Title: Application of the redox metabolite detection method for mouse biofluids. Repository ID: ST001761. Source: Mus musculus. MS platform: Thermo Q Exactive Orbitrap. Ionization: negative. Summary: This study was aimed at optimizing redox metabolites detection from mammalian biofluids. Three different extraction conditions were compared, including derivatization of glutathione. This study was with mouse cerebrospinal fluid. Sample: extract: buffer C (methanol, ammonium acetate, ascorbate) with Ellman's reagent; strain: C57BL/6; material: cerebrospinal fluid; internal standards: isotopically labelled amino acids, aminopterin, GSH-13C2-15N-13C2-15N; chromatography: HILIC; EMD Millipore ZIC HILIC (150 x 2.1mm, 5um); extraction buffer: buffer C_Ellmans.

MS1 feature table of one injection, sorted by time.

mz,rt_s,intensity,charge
390.051,360,4.5e5,-
383.060,360,4.2e5,-
608.994,360,2.0e5,1
85.032,360,1.2e6,-
227.004,360,2.3e5,-
321.011,360,2.2e5,-
409.057,360,2.2e5,-
364.065,360,1.4e5,-
394.924,361,1.5e6,-
395.034,361,1.4e6,-
257.976,361,1.2e6,-
395.064,361,8.1e5,-
258.008,361,7.1e5,1
396.946,361,5.3e5,-
258.020,361,2.8e5,-
258.033,361,1.7e5,-
286.923,362,1.6e5,-
288.044,362,1.2e5,-
394.942,363,1.3e6,1
267.077,363,1.7e5,-
85.030,363,1.3e6,-
102.021,363,7.9e5,-
94.982,363,7.7e5,-
130.025,363,6.9e5,-
83.016,363,5.2e5,-
275.017,363,5.1e5,-
289.041,363,4.0e5,-
294.998,363,2.4e5,-
241.222,363,2.2e5,-
228.016,363,1.9e5,-
834.917,363,1.7e5,1
596.002,363,1.2e5,-
227.008,363,1.2e5,-
222.985,363,1.2e5,-
400.038,363,1.2e5,-
588.999,363,1.0e5,-
426.943,365,1.8e6,1
587.001,365,1.0e6,-
135.973,365,9.9e5,-
390.044,365,8.7e5,-
812.935,365,6.0e5,1
87.010,365,5.7e5,-
392.044,365,4.5e5,-
234.038,365,2.9e5,-
594.988,365,2.7e5,-
129.015,365,2.4e5,-
220.182,365,2.3e5,-
398.962,365,2.3e5,-
196.982,365,2.2e5,-
170.013,365,1.7e5,-
758.981,365,1.6e5,-
372.962,365,1.2e5,-
350.998,365,1.1e5,-
721.170,365,1.1e5,-
612.956,365,1.1e5,-
113.993,365,1.1e5,-
229.990,366,1.7e6,1
260.996,366,1.0e6,1
350.981,366,6.5e5,-
458.914,366,3.9e5,-
303.978,366,3.8e5,-
276.991,366,3.8e5,-
275.983,366,3.5e5,-
273.980,366,3.5e5,-
261.983,366,1.9e5,-
321.989,366,1.7e5,-
259.973,366,1.6e5,-
415.015,366,1.5e5,-
661.131,366,1.4e5,1
232.977,366,1.4e5,-
381.975,366,1.1e5,-
102.021,366,1.0e6,-
191.028,366,5.4e5,-
137.108,366,4.4e5,-
173.017,366,4.0e5,-
171.141,366,3.1e5,-
143.004,366,1.9e5,-
131.026,366,1.8e5,-
293.183,366,1.6e5,-
152.984,366,1.1e5,-
111.010,368,2.6e6,1
190.038,368,2.4e6,-
99.010,368,2.0e6,-
112.990,368,1.9e6,-
85.031,368,1.6e6,1
145.017,368,1.2e6,-
94.982,368,7.8e5,-
157.126,368,7.1e5,-
83.015,368,5.9e5,-
174.016,368,4.0e5,1
227.001,368,3.3e5,-
382.972,368,2.7e5,-
115.006,368,2.6e5,-
373.028,368,2.5e5,1
401.065,368,2.4e5,-
348.034,368,2.0e5,-
118.017,368,1.8e5,-
257.999,368,1.6e5,-
343.972,368,1.5e5,-
144.005,368,1.5e5,-
393.045,368,1.4e5,-
148.036,369,2.1e5,-
339.206,369,1.8e5,-
408.053,369,1.5e5,-
394.920,370,3.0e5,-
177.044,371,2.6e5,-
369.013,371,1.4e5,-
99.010,372,1.8e6,1
71.015,372,2.8e5,-
216.018,372,1.6e5,-
321.053,372,1.4e5,-
782.960,372,1.2e5,-
124.990,372,1.1e5,-
347.032,373,1.3e6,-
143.001,374,2.4e6,-
366.992,374,1.5e6,-
189.008,374,1.8e5,-
365.018,375,1.3e6,-
124.001,375,7.7e5,-
364.967,375,6.3e5,-
365.030,375,3.6e5,-
121.032,375,3.6e5,-
368.002,375,3.0e5,-
163.028,375,2.7e5,-
191.012,375,2.4e5,-
153.992,375,1.5e5,-
190.040,377,2.2e6,-
409.051,377,7.1e5,-
363.002,377,6.0e5,-
128.038,377,5.8e5,-
275.986,377,4.2e5,-
330.054,377,4.0e5,-
594.992,377,3.2e5,1
289.044,377,2.6e5,-
415.018,377,1.8e5,-
458.919,377,1.6e5,-
379.014,377,1.5e5,-
338.965,377,1.2e5,-
292.971,377,1.2e5,-
72.995,377,1.1e5,-
260.998,378,1.1e6,1
276.994,378,4.9e5,-
505.012,378,3.3e5,1
303.981,378,3.1e5,-
531.954,378,1.4e5,-
277.950,378,1.3e5,-
410.969,378,1.2e5,-
138.989,378,2.6e6,-
152.992,378,2.5e6,1
169.996,378,1.9e6,-
229.992,378,1.8e6,1
350.984,378,8.8e5,1
155.004,378,7.2e5,-
178.996,378,7.2e5,-
155.996,378,5.0e5,-
148.997,378,4.5e5,-
110.993,378,4.3e5,-
265.153,378,3.8e5,-
295.000,378,3.0e5,-
184.965,378,2.8e5,-
398.965,378,2.6e5,-
98.745,378,2.5e5,-
321.992,378,2.4e5,-
87.886,378,2.1e5,-
373.031,378,2.0e5,-
222.987,378,2.0e5,-
261.986,378,1.9e5,-
196.983,378,1.6e5,-
457.185,378,1.5e5,-
228.998,378,1.3e5,-
122.010,378,1.3e5,-
294.004,378,1.1e5,-
593.995,378,1.1e5,-
278.002,378,1.1e5,-
417.960,378,1.1e5,-
760.985,378,1.1e5,-
363.045,378,1.1e5,-
230.016,379,2.6e6,1
124.002,379,1.5e6,-
321.009,379,1.5e6,1
378.997,379,1.5e6,1
241.026,379,1.2e6,1
291.015,379,1.1e6,1
166.001,379,9.6e5,-
138.023,379,9.2e5,-
154.005,379,7.9e5,-
150.005,379,6.7e5,-
197.035,379,6.1e5,-
774.984,379,6.0e5,-
244.013,379,5.9e5,1
142.018,379,4.8e5,-
121.002,379,4.4e5,-
386.982,379,3.9e5,1
752.995,379,2.6e5,-
394.913,379,2.3e5,1
181.996,379,1.8e5,-
123.018,379,1.6e5,-
395.075,379,1.5e5,-
557.032,379,1.4e5,-
565.019,379,1.3e5,-
